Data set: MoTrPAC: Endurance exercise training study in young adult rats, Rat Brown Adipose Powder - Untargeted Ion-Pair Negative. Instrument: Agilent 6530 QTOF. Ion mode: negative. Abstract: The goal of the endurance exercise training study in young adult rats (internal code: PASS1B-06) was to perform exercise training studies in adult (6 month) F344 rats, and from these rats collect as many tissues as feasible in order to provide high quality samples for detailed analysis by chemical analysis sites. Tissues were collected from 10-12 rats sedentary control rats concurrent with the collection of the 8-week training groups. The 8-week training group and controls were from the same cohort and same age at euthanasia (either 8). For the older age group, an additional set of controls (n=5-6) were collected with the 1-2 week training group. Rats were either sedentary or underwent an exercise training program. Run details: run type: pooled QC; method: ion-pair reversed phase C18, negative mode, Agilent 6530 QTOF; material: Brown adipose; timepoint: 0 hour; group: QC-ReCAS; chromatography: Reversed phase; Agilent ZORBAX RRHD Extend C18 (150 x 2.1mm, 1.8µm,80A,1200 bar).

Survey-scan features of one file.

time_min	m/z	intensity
15.95	735.243	9.0e3
15.95	820.220	8.7e3
15.97	480.310	1.0e5
15.97	565.287	1.7e4
15.98	415.307	1.8e4
15.98	1003.673	1.3e4
16.00	585.353	7.1e5
16.00	1108.716	7.3e4
16.02	582.378	5.0e5
16.02	670.330	7.5e4
16.02	755.307	3.4e4
16.02	1193.693	2.8e4
16.02	667.356	2.4e4
16.02	664.381	2.1e4
16.02	355.264	1.4e4
16.02	1105.741	1.3e4
16.02	508.341	8.1e3
16.05	778.597	1.9e5
16.05	863.575	1.5e4
16.07	255.233	3.8e6
16.07	511.473	3.7e5
16.07	840.285	4.0e4
16.07	860.599	2.2e4
16.08	533.455	1.2e5
16.08	337.236	1.2e5
16.08	340.210	1.1e5
16.08	925.262	2.6e4
16.08	615.458	2.3e4
16.08	422.213	1.7e4
16.08	419.239	1.5e4
16.08	437.144	1.1e4
16.08	811.677	1.1e4
16.08	618.432	9.3e3
16.10	980.016	1.5e5
16.10	1010.240	2.0e4
16.10	1095.216	1.6e4
16.10	1180.194	1.2e4
16.12	982.992	3.9e5
16.15	537.489	3.4e4
16.15	559.470	1.9e4
16.15	312.172	7.7e3
16.18	331.264	1.4e5
16.18	804.613	2.7e4
16.18	635.502	1.9e4
16.20	281.249	5.5e6
16.20	563.505	5.4e5
16.20	585.487	2.0e5
16.20	363.252	1.6e5
16.20	667.490	3.7e4
16.20	889.724	2.1e4
16.20	445.255	1.9e4
16.20	670.464	1.7e4
16.20	463.160	1.5e4
16.20	451.204	1.3e4
16.22	366.226	1.7e5
16.23	448.229	2.4e4
16.30	464.315	3.6e4
16.30	549.292	7.7e3
16.35	269.248	5.0e4
16.37	486.876	1.6e4
16.38	571.854	1.9e4
16.38	656.832	1.8e4
16.38	826.787	1.6e4
16.38	1081.719	1.2e4
16.38	1166.697	9.9e3
16.43	307.264	2.2e5
16.43	392.242	1.7e4
16.43	389.268	1.4e4
16.45	470.261	2.5e4
16.45	996.742	1.5e4
16.45	401.899	1.2e4
16.45	599.368	1.2e4
16.45	389.309	9.3e3
16.47	741.809	1.6e4
16.48	911.764	1.4e4
16.52	978.594	5.1e4
16.52	915.598	2.5e4
16.52	351.252	9.4e3
16.53	269.248	9.0e4
16.53	354.226	8.6e3
16.65	295.264	3.4e4
16.75	417.322	1.2e4
16.85	283.264	2.7e4
17.05	283.265	1.6e6
17.05	567.536	1.1e5
17.05	368.242	8.2e4
17.05	365.267	7.5e4
17.05	589.518	5.1e4
17.05	985.831	1.4e4
17.05	450.245	1.2e4
17.05	465.175	8.9e3
17.05	447.271	8.6e3
17.07	951.897	2.4e4
17.17	309.280	2.2e5
17.17	391.284	1.6e4
17.17	394.258	1.4e4
17.17	977.913	8.5e3
17.23	409.311	9.2e3
17.41	297.280	1.1e4
17.46	59.014	1.3e4
